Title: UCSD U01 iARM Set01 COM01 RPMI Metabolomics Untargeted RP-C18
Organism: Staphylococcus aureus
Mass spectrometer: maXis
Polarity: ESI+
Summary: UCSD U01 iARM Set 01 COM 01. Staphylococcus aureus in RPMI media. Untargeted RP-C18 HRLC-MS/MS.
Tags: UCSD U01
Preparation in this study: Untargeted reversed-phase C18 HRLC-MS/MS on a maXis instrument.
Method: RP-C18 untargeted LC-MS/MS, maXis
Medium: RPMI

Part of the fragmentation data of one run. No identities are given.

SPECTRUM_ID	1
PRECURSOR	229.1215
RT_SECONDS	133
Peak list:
70.0711 : 74, 72.0869 : 377, 84.0503 : 1000, 84.0860 : 34, 85.0482 : 53, 86.1028 : 63, 96.0849 : 47, 110.0746 : 23, 113.1122 : 93, 116.0747 : 242
118.0906 : 176, 129.1081 : 23, 138.0963 : 117, 140.0755 : 43, 141.1069 : 105, 155.1209 : 43, 169.1017 : 24, 183.1164 : 190

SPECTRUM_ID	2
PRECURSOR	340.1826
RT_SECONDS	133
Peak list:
70.0717 : 173, 83.0658 : 29, 84.0501 : 81, 86.1013 : 69, 101.0762 : 53, 110.0758 : 1000, 111.0766 : 39, 120.0857 : 47, 130.0544 : 181, 138.0686 : 34
147.0807 : 155, 147.1171 : 41, 155.0972 : 448, 156.0979 : 43, 168.0809 : 32, 176.0871 : 49, 186.0904 : 76, 220.1233 : 33, 221.1068 : 60, 227.1059 : 96
244.1331 : 105, 244.1670 : 57, 248.1175 : 67, 249.1010 : 257, 250.1011 : 37, 253.1675 : 46, 260.1175 : 69, 266.1274 : 470, 267.1324 : 55, 287.1269 : 100
288.1126 : 227, 289.1116 : 46, 305.1390 : 254, 306.1333 : 63, 323.1480 : 379, 324.1505 : 53

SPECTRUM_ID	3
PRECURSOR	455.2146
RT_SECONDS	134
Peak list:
70.0721 : 127, 84.0504 : 78, 102.0604 : 52, 110.0762 : 43, 116.0760 : 24, 118.0912 : 30, 147.0798 : 26, 148.0647 : 21, 167.0868 : 44, 169.1369 : 69
180.0804 : 141, 181.1032 : 31, 183.1168 : 113, 195.0798 : 83, 201.1272 : 46, 211.1110 : 25, 213.0899 : 83, 215.1424 : 1000, 216.1454 : 138, 227.1058 : 24
229.1214 : 93, 230.1166 : 111, 241.0848 : 54, 244.1306 : 47, 292.1310 : 37, 323.1482 : 41, 436.2302 : 35

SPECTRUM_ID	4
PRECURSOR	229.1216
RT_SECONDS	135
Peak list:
70.0714 : 90, 72.0870 : 451, 84.0501 : 1000, 84.0837 : 39, 85.0518 : 55, 86.1020 : 143, 96.0859 : 22, 110.0776 : 22, 113.0371 : 41, 113.1118 : 102
116.0750 : 156, 118.0903 : 129, 138.0943 : 106, 141.0828 : 21, 141.1064 : 189, 155.1222 : 55, 169.0997 : 36, 183.1160 : 245

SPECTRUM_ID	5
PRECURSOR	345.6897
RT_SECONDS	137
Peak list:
70.0716 : 73, 72.0879 : 175, 74.0666 : 82, 84.0510 : 147, 84.0873 : 409, 86.1020 : 751, 88.0463 : 83, 99.0982 : 156, 101.0744 : 110, 110.0757 : 204
122.0766 : 102, 125.0749 : 67, 127.0907 : 599, 128.1098 : 198, 129.1068 : 664, 130.0558 : 143, 130.0906 : 571, 142.1259 : 145, 143.0504 : 78, 147.1170 : 606
155.0856 : 315, 156.0855 : 70, 157.1037 : 141, 173.1327 : 1000, 174.1334 : 77, 183.1146 : 108, 185.0604 : 158, 197.0960 : 410, 201.1277 : 137, 203.0703 : 134
209.0970 : 85, 226.1237 : 172, 244.1334 : 156, 245.1172 : 171, 262.1427 : 863, 263.1457 : 85

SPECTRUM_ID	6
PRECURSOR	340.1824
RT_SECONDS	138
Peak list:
70.0711 : 203, 84.0494 : 61, 86.1025 : 79, 101.0759 : 29, 110.0760 : 1000, 111.0794 : 52, 120.0852 : 29, 129.1060 : 36, 130.0547 : 138, 138.0701 : 38
141.0703 : 29, 147.0807 : 167, 155.0972 : 474, 156.0999 : 38, 158.0964 : 32, 176.0867 : 40, 186.0912 : 78, 221.1078 : 83, 227.1064 : 110, 244.1331 : 133
244.1674 : 70, 248.1177 : 56, 249.1017 : 237, 250.1058 : 47, 253.1689 : 34, 260.1169 : 74, 266.1276 : 450, 267.1299 : 51, 271.1787 : 30, 287.1282 : 64
288.1125 : 258, 289.1134 : 39, 305.1384 : 292, 306.1320 : 59, 323.1485 : 366, 324.1508 : 55

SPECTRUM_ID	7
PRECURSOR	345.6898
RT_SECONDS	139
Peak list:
72.0871 : 83, 74.0661 : 51, 84.0496 : 66, 84.0872 : 278, 86.1022 : 594, 88.0448 : 57, 99.0965 : 85, 101.0758 : 78, 110.0751 : 77, 122.0769 : 85
127.0908 : 295, 128.1115 : 130, 129.1067 : 579, 130.0907 : 435, 131.0943 : 50, 142.1267 : 93, 147.1170 : 459, 155.0863 : 118, 155.1228 : 119, 157.1014 : 90
173.1324 : 1000, 174.1360 : 90, 183.1163 : 72, 185.0606 : 120, 187.1482 : 107, 197.0952 : 194, 201.1272 : 117, 203.0696 : 82, 209.0959 : 79, 215.1083 : 55
226.1208 : 75, 227.1069 : 63, 244.1328 : 118, 245.1168 : 78, 262.1416 : 573, 263.1438 : 72

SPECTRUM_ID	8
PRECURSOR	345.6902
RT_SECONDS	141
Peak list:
72.0874 : 111, 74.0663 : 68, 84.0504 : 55, 84.0868 : 367, 86.1020 : 688, 87.1049 : 56, 88.0447 : 46, 95.0661 : 51, 101.0763 : 128, 110.0767 : 70
110.1013 : 62, 122.0765 : 59, 127.0910 : 48, 128.1122 : 188, 129.1071 : 615, 130.0910 : 452, 142.1269 : 93, 147.1169 : 504, 155.1223 : 99, 157.1006 : 66
173.1325 : 1000, 174.1367 : 80, 183.1160 : 75, 185.0591 : 160, 187.1140 : 48, 187.1482 : 69, 201.1272 : 113, 203.0692 : 80, 209.0963 : 117, 226.1222 : 98
227.1053 : 48, 231.0629 : 57, 244.1336 : 136, 245.1172 : 94, 262.1429 : 630, 263.1457 : 78

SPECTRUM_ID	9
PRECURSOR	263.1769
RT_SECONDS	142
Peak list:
69.0761 : 30, 70.0714 : 650, 71.0734 : 31, 84.0507 : 110, 84.0871 : 288, 86.1022 : 1000, 87.1055 : 62, 98.0650 : 132, 101.1118 : 23, 103.0582 : 25
110.0760 : 104, 114.0945 : 26, 115.0922 : 28, 116.0751 : 21, 120.0864 : 128, 126.0605 : 67, 129.1067 : 244, 130.0559 : 34, 130.0909 : 375, 142.0542 : 23
147.1175 : 542, 148.1198 : 31, 156.0820 : 31, 157.1382 : 461, 158.1415 : 39, 167.0845 : 23, 171.1173 : 22, 195.0810 : 36, 195.1174 : 52, 209.1324 : 59
213.0946 : 25, 213.1267 : 25, 226.1591 : 119, 227.1425 : 35, 244.1688 : 765, 245.1720 : 83

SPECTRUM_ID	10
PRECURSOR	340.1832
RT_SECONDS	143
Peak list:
70.0719 : 224, 84.0504 : 60, 86.1021 : 73, 93.0506 : 29, 101.0764 : 36, 110.0764 : 1000, 111.0792 : 55, 123.0600 : 31, 130.0547 : 151, 138.0706 : 31
141.0701 : 37, 147.0810 : 170, 155.0974 : 533, 156.1004 : 45, 158.0966 : 35, 168.0806 : 30, 176.0861 : 39, 186.0918 : 77, 221.1071 : 83, 227.1058 : 108
244.1330 : 129, 244.1691 : 29, 248.1181 : 92, 249.1020 : 260, 250.1064 : 37, 253.1700 : 32, 260.1179 : 75, 266.1283 : 482, 267.1298 : 55, 287.1289 : 70
288.1124 : 311, 289.1152 : 44, 305.1392 : 330, 306.1301 : 61, 323.1496 : 401, 324.1516 : 55

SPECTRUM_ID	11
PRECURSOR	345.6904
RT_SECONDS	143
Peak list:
70.0719 : 58, 72.0873 : 103, 74.0660 : 65, 84.0864 : 432, 86.1020 : 695, 95.0657 : 60, 101.0764 : 97, 110.0757 : 77, 110.1012 : 46, 122.0758 : 102
128.1121 : 194, 129.1073 : 652, 130.0555 : 49, 130.0912 : 587, 142.1283 : 86, 147.1175 : 503, 155.1233 : 148, 157.1015 : 87, 173.1329 : 1000, 174.1348 : 91
183.1176 : 85, 184.1137 : 46, 185.0610 : 161, 187.1118 : 48, 187.1484 : 92, 201.1277 : 143, 203.0705 : 81, 209.0957 : 111, 215.1066 : 59, 226.1230 : 102
227.1096 : 47, 244.1322 : 139, 245.1167 : 98, 262.1427 : 728, 263.1475 : 68, 335.1481 : 52

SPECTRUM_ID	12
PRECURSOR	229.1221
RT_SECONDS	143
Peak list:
70.0713 : 63, 72.0873 : 313, 84.0505 : 1000, 85.0520 : 48, 86.1021 : 78, 110.0776 : 25, 113.1148 : 27, 116.0752 : 158, 118.0910 : 114, 138.0957 : 118
141.1070 : 34, 155.1226 : 64, 183.1164 : 299

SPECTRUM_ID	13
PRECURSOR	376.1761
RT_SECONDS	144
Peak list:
70.0719 : 131, 72.0869 : 90, 84.0498 : 339, 84.0874 : 88, 86.1023 : 412, 88.0445 : 82, 102.0601 : 578, 116.0753 : 170, 125.0750 : 82, 129.1074 : 229
132.1068 : 280, 133.0658 : 86, 136.0433 : 116, 136.0801 : 672, 147.1163 : 82, 154.0551 : 199, 157.0655 : 171, 157.1392 : 89, 172.0645 : 190, 181.0642 : 280
182.0479 : 156, 183.1168 : 120, 197.1323 : 196, 199.0744 : 222, 217.0859 : 1000, 218.0896 : 100, 229.1232 : 114, 229.1568 : 93, 233.1327 : 143, 235.1483 : 105
239.1436 : 96, 243.1377 : 182, 244.1694 : 201, 245.0806 : 110, 312.1942 : 180, 341.2224 : 136

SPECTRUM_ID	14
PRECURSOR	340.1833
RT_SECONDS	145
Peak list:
70.0717 : 197, 83.0662 : 35, 84.0505 : 69, 86.1022 : 67, 93.0504 : 26, 101.0766 : 30, 110.0764 : 1000, 111.0791 : 63, 123.0604 : 29, 130.0548 : 158
138.0712 : 30, 141.0706 : 42, 147.0813 : 172, 155.0974 : 550, 156.0997 : 38, 158.0979 : 38, 168.0810 : 28, 176.0862 : 42, 186.0914 : 78, 221.1072 : 84
227.1065 : 108, 244.1326 : 126, 248.1178 : 82, 249.1025 : 249, 250.1041 : 33, 253.1698 : 33, 260.1178 : 78, 266.1284 : 460, 267.1307 : 60, 287.1285 : 81
288.1127 : 283, 289.1143 : 50, 305.1391 : 288, 306.1293 : 58, 323.1498 : 365, 324.1530 : 48

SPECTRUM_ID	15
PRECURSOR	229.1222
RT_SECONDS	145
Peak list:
70.0717 : 88, 72.0878 : 312, 73.0921 : 21, 84.0505 : 1000, 84.0869 : 34, 85.0499 : 50, 86.1020 : 102, 110.1016 : 22, 116.0755 : 178, 118.0914 : 88
138.0957 : 131, 141.1066 : 32, 155.1230 : 55, 183.1171 : 176

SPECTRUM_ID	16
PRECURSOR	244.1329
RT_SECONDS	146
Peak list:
70.0717 : 1000, 71.0749 : 59, 72.0877 : 50, 84.0497 : 415, 84.0871 : 181, 85.0863 : 40, 86.1025 : 483, 101.0768 : 50, 110.0767 : 169, 112.0461 : 45
118.0903 : 97, 120.0862 : 277, 129.1058 : 210, 130.0548 : 829, 130.0902 : 103, 145.0560 : 54, 147.0808 : 353, 147.1185 : 68, 148.0844 : 44, 156.0813 : 61
158.0655 : 47, 162.0817 : 41, 169.1363 : 75, 183.1183 : 136, 197.1329 : 121, 225.1285 : 42, 244.1323 : 111

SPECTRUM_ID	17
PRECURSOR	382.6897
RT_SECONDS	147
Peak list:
70.0717 : 231, 84.0499 : 144, 84.0865 : 116, 102.0607 : 136, 110.0761 : 160, 115.0438 : 104, 120.0851 : 186, 129.1063 : 266, 130.0912 : 167, 136.0808 : 75
139.0915 : 55, 147.1176 : 335, 155.0971 : 67, 164.1124 : 102, 167.0861 : 515, 168.0888 : 83, 169.1375 : 59, 178.0543 : 226, 181.1018 : 66, 183.1524 : 192
185.0965 : 181, 195.0804 : 313, 196.0648 : 308, 207.1536 : 322, 211.1470 : 78, 213.0918 : 94, 217.1367 : 316, 226.1585 : 152, 244.1696 : 1000, 245.1345 : 87
245.1720 : 114, 259.0783 : 89, 264.1387 : 148, 266.1285 : 83, 286.1785 : 209, 328.1685 : 89

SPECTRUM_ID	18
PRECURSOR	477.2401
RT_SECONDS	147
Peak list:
70.0716 : 112, 74.0663 : 36, 86.1023 : 40, 102.0602 : 29, 113.0765 : 39, 124.0440 : 58, 132.1067 : 37, 141.0708 : 35, 150.0597 : 355, 151.0670 : 424
152.0701 : 39, 157.1016 : 389, 158.1045 : 45, 167.0866 : 56, 168.0702 : 235, 169.1007 : 26, 183.1546 : 49, 185.0958 : 75, 214.0576 : 274, 214.1234 : 33
215.0607 : 32, 215.1069 : 28, 216.1018 : 33, 217.0858 : 71, 229.1584 : 1000, 230.1609 : 168, 243.1374 : 53, 244.0976 : 29, 244.1344 : 36, 245.0828 : 57
249.0948 : 219, 250.0970 : 38, 312.1950 : 46, 369.2146 : 30, 378.1313 : 30, 413.2429 : 40

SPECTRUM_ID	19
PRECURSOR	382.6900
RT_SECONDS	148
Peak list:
70.0719 : 364, 84.0504 : 206, 84.0869 : 197, 102.0598 : 197, 110.0764 : 222, 115.0446 : 131, 120.0857 : 193, 129.1075 : 288, 130.0917 : 225, 136.0806 : 106
139.0914 : 78, 147.1179 : 361, 155.0948 : 84, 164.1129 : 84, 167.0868 : 491, 169.1383 : 74, 178.0545 : 232, 181.1017 : 125, 183.1533 : 253, 185.0966 : 247
195.0807 : 412, 196.0644 : 355, 197.1337 : 80, 207.1541 : 263, 211.1487 : 110, 213.0907 : 142, 217.1381 : 371, 226.1594 : 109, 244.1697 : 1000, 245.1332 : 99
245.1721 : 179, 259.0778 : 72, 264.1377 : 144, 266.1292 : 106, 286.1790 : 189, 328.1725 : 72

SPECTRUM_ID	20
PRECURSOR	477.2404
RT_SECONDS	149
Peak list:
69.0403 : 30, 70.0717 : 83, 74.0662 : 37, 86.1020 : 54, 102.0601 : 50, 113.0776 : 35, 124.0442 : 49, 132.1064 : 40, 139.0918 : 40, 150.0600 : 374
151.0671 : 466, 152.0698 : 40, 157.1024 : 360, 158.1058 : 56, 167.0866 : 49, 168.0702 : 222, 169.1012 : 36, 183.1543 : 38, 185.0967 : 66, 188.0418 : 33
197.1332 : 33, 214.0577 : 284, 214.1211 : 43, 216.1025 : 35, 217.0874 : 53, 229.1592 : 1000, 230.1627 : 179, 243.1377 : 60, 244.0991 : 51, 244.1353 : 39
245.0811 : 54, 249.0944 : 184, 250.0966 : 30, 312.1954 : 40, 369.2172 : 33, 413.2420 : 36

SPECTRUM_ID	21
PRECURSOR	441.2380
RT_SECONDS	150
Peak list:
70.0719 : 187, 84.0500 : 21, 86.1020 : 28, 102.0604 : 23, 116.0757 : 241, 130.0555 : 54, 147.0815 : 222, 169.1385 : 1000, 170.1412 : 126, 173.1331 : 115
181.1013 : 33, 183.1534 : 21, 197.1330 : 472, 198.1353 : 73, 201.1277 : 70, 209.0968 : 30, 227.1070 : 656, 228.1100 : 90, 229.1223 : 86, 230.1189 : 46
244.1335 : 427, 245.1193 : 48, 298.1795 : 26, 326.1744 : 245, 327.1779 : 48, 344.1851 : 20, 441.2394 : 47

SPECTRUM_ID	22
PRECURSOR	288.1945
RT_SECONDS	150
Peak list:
69.0757 : 39, 70.0718 : 56, 72.0870 : 116, 84.0503 : 53, 84.0869 : 230, 86.1024 : 1000, 87.1054 : 42, 101.0756 : 26, 102.0613 : 22, 110.0761 : 105
112.0907 : 21, 116.0759 : 53, 118.0912 : 192, 120.0856 : 38, 128.1125 : 60, 129.1074 : 426, 130.0913 : 209, 136.0820 : 21, 139.0918 : 119, 143.1237 : 116
147.1179 : 175, 155.1239 : 25, 157.1013 : 32, 161.0766 : 31, 171.1181 : 33, 173.1335 : 230, 175.1124 : 170, 181.1015 : 29, 182.0845 : 34, 183.1539 : 23
197.1326 : 26, 198.1279 : 23, 199.1125 : 148, 201.1288 : 26, 245.1195 : 31, 262.1426 : 143

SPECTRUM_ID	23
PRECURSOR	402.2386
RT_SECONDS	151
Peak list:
70.0722 : 23, 72.0874 : 248, 84.0870 : 27, 86.1023 : 544, 87.0609 : 51, 87.1053 : 39, 110.0765 : 48, 116.0396 : 47, 129.1075 : 541, 130.1108 : 52
133.0657 : 1000, 134.0683 : 55, 143.1232 : 295, 144.1256 : 26, 157.1022 : 182, 171.1174 : 389, 172.1211 : 43, 215.1058 : 69, 225.1632 : 27, 232.1333 : 120
246.1477 : 21, 270.1844 : 36, 289.1555 : 37

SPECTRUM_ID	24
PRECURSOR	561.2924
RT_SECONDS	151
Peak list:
70.0718 : 52, 72.0873 : 120, 86.1021 : 128, 102.0604 : 67, 106.0552 : 53, 169.1021 : 141, 186.1286 : 160, 197.0966 : 216, 197.1330 : 94, 199.0757 : 47
203.1072 : 322, 214.1231 : 1000, 215.1414 : 233, 216.1025 : 161, 217.1227 : 843, 218.1263 : 76, 219.1377 : 121, 225.1273 : 53, 226.0868 : 89, 231.1023 : 440
243.1382 : 107, 244.0972 : 484, 245.0829 : 113, 298.1438 : 97, 312.1608 : 75, 315.1701 : 78, 316.1560 : 53, 326.1392 : 240, 330.1702 : 54, 343.1654 : 923
344.1659 : 208, 348.1797 : 47, 357.1810 : 138, 358.1693 : 63, 411.2281 : 130, 456.2493 : 105

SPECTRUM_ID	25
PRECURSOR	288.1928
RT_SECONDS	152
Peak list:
69.0762 : 49, 70.0722 : 54, 72.0873 : 89, 84.0506 : 27, 84.0868 : 174, 86.1023 : 1000, 87.1053 : 77, 101.0767 : 21, 110.0765 : 51, 116.0762 : 48
118.0911 : 187, 120.0856 : 38, 128.1125 : 53, 129.1071 : 322, 130.0920 : 149, 136.0823 : 31, 139.0914 : 122, 143.1236 : 111, 147.1172 : 113, 155.1225 : 25
157.1035 : 63, 161.0762 : 27, 171.1178 : 53, 173.1335 : 216, 174.1357 : 22, 175.1126 : 136, 181.1014 : 26, 199.1125 : 80, 201.1274 : 24, 262.1457 : 78

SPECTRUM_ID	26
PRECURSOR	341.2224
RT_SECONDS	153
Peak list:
70.0720 : 353, 84.0508 : 93, 84.0867 : 271, 86.1031 : 117, 102.0600 : 47, 110.0769 : 1000, 111.0772 : 57, 120.0864 : 201, 129.1073 : 259, 130.0550 : 67
130.0909 : 106, 136.0802 : 48, 139.0924 : 62, 146.0653 : 57, 147.0831 : 73, 147.1179 : 233, 155.0981 : 219, 167.0887 : 48, 169.1380 : 55, 221.1070 : 52
226.1607 : 69, 227.1080 : 47, 240.1326 : 59, 244.1399 : 56, 244.1695 : 359, 245.1725 : 51, 249.1025 : 101, 266.1284 : 98, 266.1674 : 60, 267.1162 : 91
288.1131 : 122, 305.1416 : 100, 306.1231 : 105, 323.1499 : 118, 324.1398 : 46, 341.2224 : 91

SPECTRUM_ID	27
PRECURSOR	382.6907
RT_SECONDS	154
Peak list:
70.0718 : 422, 84.0507 : 219, 84.0869 : 190, 102.0605 : 185, 110.0764 : 215, 115.0442 : 126, 120.0861 : 218, 129.1076 : 302, 130.0915 : 209, 136.0804 : 76
139.0915 : 79, 147.1183 : 431, 164.1122 : 74, 167.0865 : 545, 169.1390 : 92, 178.0544 : 261, 181.1027 : 121, 183.1541 : 328, 185.0974 : 199, 189.1293 : 83
195.0816 : 462, 196.0655 : 392, 207.1545 : 244, 211.1495 : 130, 213.0918 : 136, 217.1384 : 349, 226.1589 : 151, 244.1703 : 1000, 245.1342 : 104, 245.1729 : 156
259.0789 : 100, 264.1388 : 172, 266.1305 : 72, 277.0909 : 74, 286.1798 : 263, 328.1704 : 78

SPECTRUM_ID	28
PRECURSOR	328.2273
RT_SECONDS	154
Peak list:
70.0722 : 152, 72.0876 : 307, 84.0509 : 22, 84.0871 : 63, 86.1026 : 905, 87.1057 : 42, 110.0767 : 77, 116.0760 : 1000, 117.0801 : 35, 129.1070 : 107
138.0619 : 25, 146.0657 : 45, 147.1174 : 26, 156.0822 : 45, 185.1700 : 823, 186.1731 : 70, 187.1489 : 22, 213.1644 : 88, 229.1585 : 84, 244.1700 : 32

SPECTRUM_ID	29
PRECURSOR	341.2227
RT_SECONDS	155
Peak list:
70.0717 : 363, 84.0513 : 118, 84.0873 : 242, 86.1025 : 93, 102.0605 : 62, 110.0767 : 1000, 111.0801 : 61, 120.0858 : 149, 129.1076 : 297, 130.0548 : 125
130.0912 : 112, 136.0813 : 55, 139.0924 : 59, 146.0643 : 52, 147.0825 : 70, 147.1175 : 195, 155.0982 : 162, 156.1027 : 53, 167.1242 : 59, 169.1390 : 56
187.1122 : 52, 217.0884 : 78, 226.1602 : 87, 235.0869 : 49, 240.1378 : 53, 244.1360 : 60, 244.1702 : 426, 245.0835 : 62, 249.1022 : 89, 266.1300 : 139
267.1125 : 48, 288.1158 : 99, 305.1414 : 88, 306.1273 : 78, 323.1500 : 95, 341.2215 : 68

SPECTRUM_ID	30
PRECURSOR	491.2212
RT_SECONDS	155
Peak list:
70.0720 : 104, 86.1026 : 26, 101.0292 : 54, 120.0860 : 37, 126.0602 : 22, 129.1074 : 33, 136.0449 : 38, 147.0819 : 26, 153.0719 : 35, 154.0547 : 63
164.0387 : 55, 171.0815 : 253, 172.0856 : 25, 176.0422 : 36, 181.0656 : 47, 182.0498 : 729, 183.0531 : 73, 183.1538 : 83, 199.0760 : 64, 215.1434 : 38
217.0871 : 24, 217.1378 : 24, 221.0641 : 45, 229.1595 : 1000, 230.1629 : 176, 244.1337 : 52, 245.1345 : 22, 246.0476 : 91, 263.0746 : 130, 264.0768 : 24
341.1871 : 40, 341.2228 : 21, 392.1847 : 21, 409.2138 : 28, 410.1979 : 28, 427.2240 : 62

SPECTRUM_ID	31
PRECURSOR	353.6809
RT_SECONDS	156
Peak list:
70.0726 : 51, 82.0713 : 82, 84.0506 : 74, 84.0870 : 334, 86.1026 : 315, 102.0609 : 115, 104.0585 : 364, 110.0767 : 117, 120.0862 : 44, 127.0922 : 1000
128.0945 : 85, 129.1080 : 385, 130.0915 : 469, 131.0947 : 38, 141.1078 : 37, 147.1181 : 664, 148.1212 : 49, 155.0876 : 102, 156.1056 : 57, 167.0883 : 37
170.0681 : 40, 173.0962 : 38, 175.0954 : 324, 181.0662 : 168, 183.1184 : 50, 185.0977 : 30, 188.0786 : 125, 199.0754 : 179, 201.1288 : 252, 213.0918 : 32
217.0865 : 171, 227.0719 : 108, 233.1011 : 213, 245.0817 : 217, 260.2014 : 260, 261.0956 : 128

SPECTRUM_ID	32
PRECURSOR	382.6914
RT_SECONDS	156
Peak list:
70.0721 : 393, 84.0506 : 232, 84.0871 : 151, 102.0609 : 171, 110.0769 : 366, 115.0446 : 102, 120.0865 : 187, 129.1078 : 245, 130.0915 : 176, 136.0812 : 118
147.1183 : 377, 155.0976 : 157, 164.1121 : 188, 167.0869 : 508, 178.0553 : 272, 181.1025 : 116, 183.1538 : 336, 185.0975 : 162, 195.0817 : 401, 196.0658 : 342
207.1544 : 456, 208.1576 : 87, 211.1496 : 119, 213.0921 : 141, 217.1378 : 375, 226.1602 : 153, 235.1238 : 85, 244.1706 : 1000, 245.1333 : 95, 245.1738 : 145
259.1407 : 102, 264.1391 : 175, 266.1299 : 181, 286.1810 : 218, 328.1705 : 87, 363.1834 : 87

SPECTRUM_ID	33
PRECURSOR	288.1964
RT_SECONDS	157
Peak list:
69.0767 : 45, 70.0724 : 37, 72.0877 : 88, 84.0871 : 60, 86.1026 : 1000, 87.1061 : 47, 110.0768 : 40, 116.0758 : 32, 118.0915 : 225, 120.0853 : 28
127.0927 : 28, 129.1077 : 327, 130.0915 : 20, 143.1237 : 114, 157.1031 : 45, 171.1192 : 45, 175.1134 : 178

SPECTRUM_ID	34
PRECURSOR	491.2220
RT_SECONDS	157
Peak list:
70.0721 : 99, 86.1028 : 20, 101.0294 : 49, 120.0865 : 26, 126.0598 : 21, 129.1079 : 23, 136.0446 : 47, 148.0477 : 24, 153.0710 : 31, 154.0555 : 61
157.0660 : 24, 164.0394 : 53, 171.0815 : 246, 172.0854 : 26, 176.0428 : 40, 181.0658 : 44, 182.0500 : 709, 183.0527 : 78, 183.1543 : 86, 199.0759 : 59
215.1444 : 25, 221.0643 : 40, 229.1596 : 1000, 230.1631 : 160, 244.1346 : 41, 246.0477 : 81, 263.0743 : 131, 341.1873 : 34, 392.1857 : 22, 409.2126 : 23
410.1987 : 24, 427.2234 : 61

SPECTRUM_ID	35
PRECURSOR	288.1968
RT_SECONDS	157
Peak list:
69.0767 : 52, 70.0726 : 36, 72.0875 : 73, 84.0870 : 52, 86.1027 : 1000, 87.1062 : 50, 110.0768 : 31, 116.0765 : 31, 118.0917 : 186, 120.0859 : 37
127.0912 : 20, 129.1078 : 356, 143.1238 : 95, 157.1029 : 38, 171.1174 : 47, 175.1132 : 165

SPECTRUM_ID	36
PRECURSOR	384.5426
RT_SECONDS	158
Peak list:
70.0721 : 436, 84.0508 : 259, 84.0872 : 90, 101.0771 : 195, 102.0607 : 108, 110.0772 : 1000, 120.0866 : 106, 129.1080 : 135, 130.0920 : 119, 147.1184 : 224
155.0983 : 480, 164.1126 : 127, 167.0872 : 272, 178.0553 : 133, 181.1028 : 119, 183.1547 : 295, 185.0973 : 93, 195.0819 : 239, 196.0659 : 172, 207.1297 : 177
207.1545 : 328, 211.1493 : 94, 217.1333 : 215, 235.1243 : 247, 237.1311 : 172, 244.1712 : 490, 249.1039 : 192, 259.1407 : 311, 264.1398 : 101, 266.1300 : 662
267.1335 : 89, 286.1815 : 148, 314.6570 : 413, 315.1586 : 148, 345.1719 : 86, 363.1832 : 271

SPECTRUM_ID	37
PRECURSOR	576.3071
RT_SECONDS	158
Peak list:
70.0722 : 96, 101.0770 : 74, 110.0772 : 181, 155.0984 : 173, 183.1548 : 75, 185.0973 : 74, 195.1180 : 54, 207.1293 : 51, 217.1240 : 699, 218.1266 : 84
229.1600 : 268, 235.1242 : 267, 244.0981 : 59, 249.1026 : 92, 259.1409 : 116, 266.1302 : 366, 267.1345 : 72, 312.1971 : 65, 314.1764 : 1000, 314.6571 : 394
315.1735 : 209, 331.1667 : 61, 332.1328 : 69, 350.1439 : 60, 363.1830 : 369, 364.1856 : 73, 376.1954 : 97, 391.1777 : 66, 405.7286 : 76, 419.7257 : 131
420.2275 : 79, 428.2192 : 107, 500.2427 : 147, 514.2927 : 67, 573.3197 : 118, 576.3053 : 57

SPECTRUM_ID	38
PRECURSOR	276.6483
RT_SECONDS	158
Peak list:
70.0719 : 21, 82.0719 : 89, 83.0669 : 49, 84.0507 : 68, 86.1032 : 65, 93.0504 : 49, 95.0665 : 28, 110.0767 : 1000, 111.0796 : 64, 116.0763 : 33
120.0867 : 104, 128.0761 : 51, 139.0923 : 76, 143.1240 : 41, 155.0984 : 33, 156.0804 : 33, 166.0665 : 32, 167.0871 : 88, 169.1392 : 74, 178.1393 : 24
181.1137 : 23, 185.0977 : 78, 209.1096 : 28, 213.0917 : 29, 223.1615 : 37, 227.1195 : 102

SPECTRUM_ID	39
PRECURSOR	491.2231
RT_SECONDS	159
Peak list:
70.0722 : 96, 101.0293 : 64, 126.0606 : 22, 136.0449 : 51, 148.0479 : 22, 153.0711 : 38, 154.0557 : 65, 157.0665 : 24, 164.0399 : 61, 171.0821 : 261
172.0848 : 25, 176.0431 : 38, 181.0662 : 46, 182.0503 : 732, 183.0534 : 80, 183.1548 : 82, 199.0769 : 64, 221.0648 : 42, 229.1602 : 1000, 230.1633 : 166
246.0483 : 94, 263.0750 : 126, 392.1873 : 21, 409.2139 : 26, 410.2003 : 27, 427.2244 : 60

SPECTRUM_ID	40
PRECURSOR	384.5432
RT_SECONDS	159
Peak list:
70.0722 : 499, 84.0508 : 261, 84.0874 : 85, 101.0770 : 189, 102.0612 : 96, 110.0771 : 1000, 120.0864 : 116, 129.1077 : 129, 130.0920 : 121, 147.1186 : 244
155.0981 : 502, 166.0661 : 75, 167.0873 : 314, 178.0553 : 141, 181.1028 : 127, 183.1546 : 225, 185.0976 : 110, 195.0820 : 270, 196.0660 : 203, 207.1295 : 154
213.0921 : 82, 217.1347 : 253, 226.1602 : 72, 235.1243 : 238, 237.1313 : 152, 244.1712 : 554, 249.1036 : 188, 259.1412 : 296, 264.1399 : 120, 266.1302 : 630
267.1327 : 98, 286.1815 : 117, 314.6571 : 366, 315.1588 : 138, 345.1721 : 78, 363.1829 : 286
